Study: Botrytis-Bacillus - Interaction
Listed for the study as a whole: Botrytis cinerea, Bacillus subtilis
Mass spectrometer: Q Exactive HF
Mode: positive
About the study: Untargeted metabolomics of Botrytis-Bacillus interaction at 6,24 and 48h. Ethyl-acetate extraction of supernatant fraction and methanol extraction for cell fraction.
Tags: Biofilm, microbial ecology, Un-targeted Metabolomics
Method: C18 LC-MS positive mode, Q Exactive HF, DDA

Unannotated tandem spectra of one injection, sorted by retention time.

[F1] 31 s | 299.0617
m=73.0473;h=3  m=281.0518;h=4  m=283.0294;h=22  m=285.0284;h=7  m=299.0616;h=100

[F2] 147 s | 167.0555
m=77.0519;h=34  m=79.0545;h=49  m=90.8704;h=37  m=93.0700;h=67  m=107.0856;h=100
m=121.1010;h=50  m=135.9173;h=32  m=143.9745;h=35  m=167.0552;h=82

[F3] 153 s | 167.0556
m=61.9423;h=37  m=66.9049;h=40  m=83.0609;h=46  m=93.0702;h=49  m=107.0858;h=61
m=121.1014;h=48  m=167.0559;h=100

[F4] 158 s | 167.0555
m=93.0701;h=68  m=107.0855;h=77  m=121.1008;h=100  m=125.0603;h=40  m=167.0552;h=85

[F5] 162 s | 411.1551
m=137.0586;h=4  m=185.0710;h=20  m=213.0659;h=100  m=221.1651;h=11  m=411.1557;h=4

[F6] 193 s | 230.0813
m=129.0701;h=10  m=156.0809;h=100  m=184.0758;h=55  m=212.0707;h=28

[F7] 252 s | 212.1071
m=148.9498;h=5  m=184.0747;h=16  m=184.1118;h=19  m=212.1082;h=100

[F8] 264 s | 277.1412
m=55.0549;h=6  m=79.0551;h=9  m=80.9157;h=5  m=93.0700;h=21  m=95.0864;h=6
m=107.0865;h=8  m=119.0859;h=8  m=120.0809;h=7  m=121.1011;h=7  m=133.1005;h=5
m=135.1173;h=8  m=142.0134;h=6  m=145.9059;h=6  m=277.1415;h=100

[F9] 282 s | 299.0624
m=58.0657;h=78  m=73.9797;h=50  m=76.0398;h=87  m=138.8300;h=51  m=181.0130;h=67
m=182.1173;h=100

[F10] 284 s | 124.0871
m=83.0608;h=5  m=124.0869;h=100

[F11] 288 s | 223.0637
m=50.2118;h=13  m=58.2982;h=14  m=58.3217;h=15  m=62.6629;h=12  m=77.2456;h=15
m=78.4655;h=14  m=86.4129;h=13  m=87.6003;h=12  m=91.0578;h=46  m=205.1563;h=15
m=218.3687;h=36  m=218.3951;h=100  m=223.0636;h=45

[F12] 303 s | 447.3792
m=57.0707;h=7  m=71.0856;h=5  m=74.0970;h=100  m=106.0501;h=21

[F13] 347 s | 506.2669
m=57.0706;h=11  m=74.0970;h=100  m=119.0858;h=14

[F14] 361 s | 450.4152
m=57.0705;h=11  m=74.0970;h=100

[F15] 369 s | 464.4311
m=57.0705;h=10  m=74.0970;h=100  m=118.9105;h=7  m=303.3147;h=7

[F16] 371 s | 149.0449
m=75.0267;h=47  m=91.0575;h=100  m=121.0285;h=78  m=149.0440;h=40

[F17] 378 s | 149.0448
m=91.0577;h=92  m=121.0285;h=100  m=149.0449;h=56

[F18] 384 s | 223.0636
m=71.3210;h=18  m=83.6367;h=17  m=139.7739;h=17  m=219.3105;h=100  m=219.3365;h=47
m=223.0630;h=26

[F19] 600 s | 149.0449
m=64.0446;h=8  m=65.0392;h=9  m=73.0474;h=45  m=75.0268;h=26  m=91.0579;h=100
m=93.0376;h=44  m=115.9702;h=18  m=121.0287;h=34  m=121.0382;h=9  m=149.0453;h=52
